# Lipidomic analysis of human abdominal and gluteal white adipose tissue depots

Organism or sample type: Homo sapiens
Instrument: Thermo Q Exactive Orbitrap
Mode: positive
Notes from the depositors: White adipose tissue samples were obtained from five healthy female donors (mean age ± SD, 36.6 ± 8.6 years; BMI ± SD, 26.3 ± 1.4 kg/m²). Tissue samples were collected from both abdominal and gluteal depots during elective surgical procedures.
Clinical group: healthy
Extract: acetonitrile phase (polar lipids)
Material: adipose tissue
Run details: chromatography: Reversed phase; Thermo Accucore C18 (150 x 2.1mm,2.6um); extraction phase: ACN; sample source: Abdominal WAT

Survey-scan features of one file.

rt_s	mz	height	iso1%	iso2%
1864	352.9845	7.8e4	-	-
1864	643.8364	7.4e4	-	-
1864	736.8621	7.0e4	-	-
1864	531.4092	6.4e4	-	-
1864	670.5636	6.0e4	-	-
1864	270.3161	5.9e4	-	-
1864	460.2936	5.3e4	-	-
1867	674.4127	1.5e5	-	-
1867	527.4359	1.3e5	-	-
1867	436.8593	6.5e4	-	-
1867	306.2433	6.2e4	-	-
1867	699.5975	6.1e4	-	-
1867	409.2726	5.1e4	-	-
1869	672.7789	1.0e5	-	-
1869	613.5611	8.1e4	-	-
1869	280.2358	5.5e4	-	-
1869	413.2383	5.3e4	-	-
1872	414.8508	6.1e4	-	-
1872	600.8894	6.0e4	-	-
1872	325.2374	6.0e4	-	-
1872	282.2798	5.1e4	-	-
1875	289.2744	1.3e5	-	-
1875	551.5045	1.2e5	-	-
1875	552.1983	1.0e5	-	-
1875	497.4255	8.7e4	-	-
1875	586.8716	6.5e4	-	-
1875	1049.7626	5.2e4	-	-
1877	260.9495	8.2e4	-	-
1877	325.2722	5.8e4	-	-
1877	331.2248	5.3e4	-	-
1880	357.2042	6.4e4	-	-
1880	633.8078	6.1e4	-	-
1883	450.8966	1.0e5	-	-
1883	846.4863	7.7e4	-	-
1883	808.7531	7.4e4	-	-
1883	803.5448	6.0e4	-	-
1883	276.8790	5.8e4	-	-
1885	412.8542	3.4e5	-	-
1885	385.1550	1.7e5	-	-
1885	371.3274	7.8e4	-	-
1885	385.1787	7.0e4	-	-
1885	879.7475	6.9e4	-	-
1885	300.2176	5.8e4	-	-
1885	326.3425	5.7e4	-	-
1888	888.7671	1.2e5	-	-
1888	767.7853	7.7e4	-	-
1888	362.2263	6.7e4	-	-
1888	638.3101	6.6e4	-	-
1888	518.3701	6.5e4	-	-
1888	364.9313	6.4e4	-	-
1888	267.2323	5.9e4	-	-
1891	453.3990	8.9e4	-	-
1891	497.8319	6.7e4	-	-
1891	849.7745	6.5e4	-	-
1891	559.5174	6.2e4	-	-
1893	668.8766	7.1e4	-	-
1893	409.3729	6.3e4	-	-
1896	845.8011	1.2e5	-	-
1896	614.9034	8.5e4	-	-
1896	825.7748	7.9e4	-	-
1896	829.8128	7.8e4	-	-
1896	460.2935	6.3e4	-	-
1899	480.8418	2.6e5	-	-
1901	513.4203	1.0e5	-	-
1901	835.7720	6.8e4	-	-
1901	408.9175	6.4e4	-	-
1901	367.2467	6.0e4	-	-
1901	610.5416	5.0e4	-	-
1901	315.1787	4.8e4	-	-
1904	437.8762	3.2e5	-	-
1904	548.8295	2.7e5	-	-
1904	267.1725	1.7e5	-	-
1904	288.9559	9.3e4	-	-
1904	257.1001	8.8e4	-	-
1904	253.1426	5.3e4	-	-
1907	546.8326	3.9e5	-	-
1907	336.1294	3.2e5	-	-
1907	370.1293	1.7e5	-	-
1907	553.4608	1.6e5	-	-
1907	420.9690	1.1e5	-	-
1907	601.4721	6.8e4	-	-
1907	585.4772	6.8e4	-	-
1907	779.8118	5.9e4	-	-
1909	273.1855	2.2e5	-	-
1909	956.7549	8.6e4	-	-
1909	1024.7418	8.2e4	-	-
1909	391.3418	6.0e4	-	-
1909	383.3163	5.6e4	-	-
1912	309.2049	2.1e5	-	-
1912	625.8514	1.1e5	-	-
1912	464.9125	9.2e4	-	-
1912	518.8845	8.6e4	-	-
1912	353.2306	7.2e4	-	-
1912	537.3961	6.5e4	-	-
1912	475.4155	5.6e4	-	-
1915	308.2802	1.1e5	-	-
1915	699.7977	9.2e4	-	-
1915	537.1677	7.2e4	-	-
1917	906.7768	8.2e4	-	-
1917	271.1156	7.8e4	-	-
1917	633.8074	5.5e4	-	-
1920	337.2355	1.1e5	-	-
1920	370.2957	6.9e4	-	-
1920	636.8819	6.2e4	-	-
1920	325.2375	5.7e4	-	-
1920	261.1490	5.7e4	-	-
1923	616.8170	2.4e5	-	-
1923	600.4691	1.8e5	-	-
1923	752.7919	1.6e5	-	-
1923	284.9939	1.6e5	-	-
1923	839.7534	7.4e4	-	-
1923	335.2567	6.8e4	-	-
1925	394.3025	2.4e5	-	-
1925	864.7661	2.3e5	-	-
1925	298.3475	1.7e5	-	-
1925	701.2563	6.2e4	-	-
1925	267.1209	5.9e4	-	-
1925	905.7598	5.7e4	-	-
1925	336.2387	5.3e4	-	-
1928	422.8826	5.2e5	-	-
1928	478.8449	4.1e5	-	-
1928	354.8951	3.8e5	-	-
1928	573.8515	2.4e5	-	-
1928	618.3499	2.3e5	-	-
1928	284.9107	2.2e5	-	-
1928	820.7796	1.2e5	-	-
1928	740.7664	1.0e5	-	-
1928	849.7750	6.7e4	-	-
1928	497.8319	5.7e4	-	-
1928	761.2216	5.6e4	-	-
1931	672.5269	7.8e4	-	-
1931	307.1904	7.6e4	-	-
1931	697.8508	7.2e4	-	-
1931	559.5179	6.5e4	-	-
1931	303.2899	6.1e4	-	-
1931	722.8469	5.5e4	-	-
1931	409.3731	5.4e4	-	-
1933	302.1450	3.7e5	-	-
1933	818.7825	1.9e5	-	-
1933	684.8045	1.9e5	-	-
1933	453.3264	1.8e5	-	-
1933	429.2619	1.8e5	-	-
1933	866.7811	1.7e5	-	-
1933	281.1740	1.4e5	-	-
1933	586.8717	7.8e4	-	-
1933	532.9002	6.7e4	-	-
1933	326.3423	6.0e4	-	-
1936	536.1669	1.5e5	-	-
1936	892.7972	1.5e5	-	-
1936	420.3331	8.2e4	-	-
1936	436.8595	8.1e4	-	-
1936	880.7625	7.4e4	-	-
1936	504.3212	7.0e4	-	-
1936	329.1597	6.0e4	-	-
1936	531.4095	5.4e4	-	-
1939	682.8074	3.0e5	-	-
1939	505.8643	2.7e5	-	-
1939	750.7949	2.4e5	-	-
1939	641.8390	2.2e5	-	-
1939	886.7693	1.4e5	-	-
1939	954.7572	1.2e5	-	-
1939	421.8893	1.1e5	-	-
1939	570.4379	9.0e4	-	-
1939	283.2268	7.7e4	-	-
1939	351.2526	5.3e4	-	-
1941	425.2159	3.0e5	-	-
1941	291.2536	1.9e5	-	-
1941	624.9317	1.1e5	-	-
1941	381.2257	9.2e4	-	-
1941	283.1526	7.2e4	-	-
1941	298.2461	6.8e4	-	-
1941	352.2468	6.4e4	-	-
1941	670.5635	5.7e4	-	-
1944	614.8199	3.5e5	-	-
1944	439.3833	1.3e5	-	-
1944	478.1794	8.8e4	-	-
1944	862.7516	8.0e4	-	-
1944	325.2003	7.2e4	-	-
1944	269.1368	6.7e4	-	-
1944	341.2328	6.1e4	-	-
1947	709.8264	1.9e5	-	-
1947	777.8139	1.7e5	-	-
1947	488.9568	1.6e5	-	-
1947	299.1474	8.1e4	-	-
1947	711.8237	6.9e4	-	-
1947	305.1730	6.1e4	-	-
1947	894.8106	6.0e4	-	-
1947	481.2849	5.6e4	-	-
1949	659.2887	1.8e5	-	-
1949	556.9443	1.2e5	-	-
1949	575.8484	8.3e4	-	-
1949	493.1227	7.4e4	-	-
1949	371.8852	6.1e4	-	-
1949	657.5871	5.8e4	-	-
1952	312.3631	6.2e5	-	-
1952	349.0608	2.7e5	-	-
1952	311.9297	2.0e5	-	-
1952	391.1080	1.8e5	-	-
1952	981.7760	8.0e4	-	-
1955	583.8803	5.8e5	-	-
1955	259.1329	5.7e5	-	-
1955	896.7980	5.2e5	23	32
1955	651.8678	4.9e5	-	-
1955	379.9173	4.8e5	-	-
1955	365.1060	4.3e5	-	-
1955	964.7858	4.2e5	-	-
1955	719.8553	4.1e5	-	-
1955	299.1108	4.1e5	-	-
1955	787.8425	3.9e5	-	-
1955	626.8458	3.6e5	-	-
1955	332.3318	3.5e5	-	-
1955	348.9908	2.3e5	-	-
1955	340.3581	2.3e5	-	-
1955	350.9878	2.2e5	-	-
1955	304.1549	2.0e5	-	-
1955	1100.7594	2.0e5	-	-
1955	294.2409	1.7e5	-	-
1955	1168.7483	1.5e5	-	-
1955	342.3738	1.4e5	-	-
1955	479.2629	1.2e5	-	-
1955	311.2571	1.2e5	-	-
1955	258.1366	1.2e5	-	-
1955	303.1583	1.1e5	-	-
1955	623.3051	9.8e4	-	-
1955	740.3373	8.4e4	-	-
1955	679.3675	7.5e4	-	-
1955	427.2462	7.2e4	-	-
1955	356.3892	6.9e4	-	-
1955	362.2265	5.9e4	-	-
1957	423.1998	6.0e5	25	-
1957	1076.7960	6.0e5	-	-
1957	460.9252	5.9e5	-	-
1957	451.2313	5.8e5	24	-
1957	839.3413	4.7e5	-	-
1957	596.9004	4.1e5	-	-
1957	805.3475	4.0e5	-	-
1957	474.9410	3.9e5	-	-
1957	365.2779	3.8e5	-	-
1957	737.3601	3.7e5	-	-
1957	765.8379	3.7e5	-	-
1957	542.9287	3.4e5	-	-
1957	771.3536	3.4e5	-	-
1957	703.3661	3.3e5	-	-
1957	1032.7728	3.2e5	-	-
1957	392.9375	3.1e5	-	-
1957	384.2081	2.9e5	-	-
1957	799.8314	2.8e5	-	-
1957	867.8192	2.8e5	-	-
1957	855.8297	2.7e5	-	-
1957	697.8501	2.7e5	-	-
1957	732.8753	2.7e5	-	-
1957	731.8438	2.6e5	-	-
1957	833.8251	2.6e5	-	-
1957	923.8170	2.6e5	-	-
1957	610.9160	2.5e5	-	-
1957	991.8043	2.1e5	-	-
1957	406.9534	2.0e5	-	-
1957	678.9033	2.0e5	-	-
1957	813.3397	2.0e5	-	-
1957	746.8907	2.0e5	-	-
1957	417.3462	1.9e5	-	-
1957	915.3201	1.9e5	-	-
1957	779.3455	1.9e5	-	-
1957	261.1109	1.5e5	-	-
1957	966.7839	1.5e5	-	-
1957	651.3362	1.4e5	-	-
1957	936.8429	1.4e5	-	-
1957	600.8856	1.3e5	-	-
1957	751.8640	1.3e5	-	-
1957	457.2770	1.3e5	-	-
1957	1034.7726	1.2e5	-	-
1957	289.1781	1.1e5	-	-
1957	291.1951	8.9e4	-	-
1957	301.1627	7.1e4	-	-
1960	273.1678	6.3e5	-	-
1960	650.8512	5.6e5	-	-
1960	718.8386	5.3e5	-	-
1960	786.8263	4.9e5	-	-
1960	528.9129	4.7e5	-	-
1960	854.8130	4.0e5	-	-
1960	351.1000	3.5e5	19	-
1960	664.8876	3.4e5	-	-
1960	880.8209	3.2e5	-	-
1960	922.8013	3.1e5	-	-
1960	744.8460	3.0e5	-	-
1960	800.8630	2.7e5	-	-
1960	990.7886	2.5e5	-	-
1960	310.9134	2.4e5	-	-
1960	255.9784	2.3e5	-	-
1960	259.1522	2.2e5	-	-
1960	257.1476	2.0e5	-	-
1960	773.8295	1.9e5	-	-
1960	807.8232	1.9e5	-	-
1960	1058.7753	1.9e5	102	-
1960	868.8528	1.8e5	-	-
1960	317.1154	1.6e5	-	-
1960	257.1367	1.5e5	-	-
1960	271.1886	1.4e5	-	-
1960	255.2198	1.4e5	-	-
1960	261.1313	1.4e5	-	-
1960	943.7985	1.2e5	-	-
1960	315.1786	1.1e5	-	-
1960	331.2098	1.0e5	-	-
1960	423.2758	9.4e4	-	-
1960	271.1526	7.6e4	-	-
1963	640.8343	5.3e5	-	-
1963	708.8215	5.3e5	-	-
1963	272.9451	5.0e5	-	-
1963	776.8086	4.5e5	-	-
1963	844.7957	3.9e5	-	-
1963	912.7835	3.2e5	-	-
1963	408.9204	3.1e5	-	-
1963	980.7707	2.8e5	-	-
1963	476.9083	2.5e5	-	-
1963	340.9326	2.4e5	-	-
1963	399.1789	2.3e5	-	-
1963	1048.7588	2.1e5	-	-
1963	612.8828	1.8e5	-	-
1963	841.8167	1.6e5	-	-
1963	875.8106	1.3e5	-	-
1963	520.8333	1.0e5	-	-
1963	884.8337	9.7e4	-	-
1963	257.1629	8.5e4	-	-
1965	544.8953	2.0e5	21	-
1965	680.8699	1.5e5	-	-
1965	748.8578	1.2e5	-	-
1965	816.8453	1.1e5	-	-
1965	258.1109	7.0e4	-	-
1968	292.1720	9.9e4	-	-
1968	252.1602	9.0e4	-	-
1968	314.0981	8.3e4	-	-
1968	918.7406	5.1e4	-	-
1968	310.1825	4.0e4	-	-
1968	262.0849	3.4e4	-	-
1971	510.8161	1.9e5	-	-
1971	578.8037	1.3e5	-	-
1971	254.1395	1.1e5	-	-
1971	646.7899	1.0e5	-	-
1971	714.7788	9.9e4	-	-
1971	618.8400	8.7e4	-	-
1971	686.8273	8.2e4	-	-
1971	754.8139	7.8e4	-	-
1971	782.7671	7.8e4	-	-
1971	822.8009	6.3e4	-	-
1971	850.7522	5.7e4	-	-
1971	252.1238	5.6e4	-	-
1971	764.8349	4.7e4	-	-
1971	477.9098	4.0e4	-	-
1971	629.4013	3.9e4	-	-
1971	453.8620	3.7e4	-	-
1971	594.7783	3.5e4	-	-
1971	466.8818	3.2e4	-	-
1971	416.3186	2.7e4	-	-
1973	374.8402	2.4e5	-	-
1973	442.8281	2.1e5	-	-
1973	482.8653	1.4e5	-	-
1973	550.8528	1.2e5	-	-
1973	628.8603	7.4e4	-	-
1973	516.7726	5.9e4	-	-
1973	770.7926	5.4e4	-	-
1973	624.7965	5.4e4	-	-
1973	696.8473	5.2e4	-	-
1973	638.2058	5.0e4	-	-
1973	652.7480	4.7e4	-	-
1973	584.7606	4.5e4	-	-
1973	692.7834	4.3e4	-	-
1973	673.4274	3.4e4	-	-
1973	760.7702	3.3e4	-	-
1973	390.8143	3.3e4	-	-
1973	458.8023	3.2e4	-	-
1973	317.8865	3.2e4	-	-
1973	308.8484	3.2e4	-	-
1973	664.6215	3.1e4	-	-
1973	601.2176	3.0e4	-	-
1973	629.6008	3.0e4	-	-
1973	522.9012	3.0e4	-	-
1976	306.8526	3.5e5	-	-
1976	414.8775	1.7e5	16	-
1976	346.8894	1.7e5	-	-
1976	492.8857	1.3e5	-	-
1976	560.8728	1.1e5	-	-
1976	426.8026	1.0e5	-	-
1976	566.8302	1.0e5	-	-
1976	448.7848	7.6e4	-	-
1976	634.8189	7.2e4	-	-
1976	702.8044	6.5e4	-	-
1976	556.8096	6.4e4	-	-
1976	488.8221	6.2e4	-	-
1976	601.0507	5.0e4	-	-
1976	664.8244	4.3e4	-	-
1976	322.8266	4.3e4	-	-
1976	647.0110	4.3e4	-	-
1976	647.2113	3.7e4	-	-
1976	656.0168	3.7e4	-	-
1976	586.2081	3.5e4	-	-
1976	726.2580	3.4e4	-	-
1976	454.9133	3.3e4	-	-
1976	638.4064	3.3e4	-	-
1976	637.5720	3.2e4	-	-
1976	620.5949	3.1e4	-	-
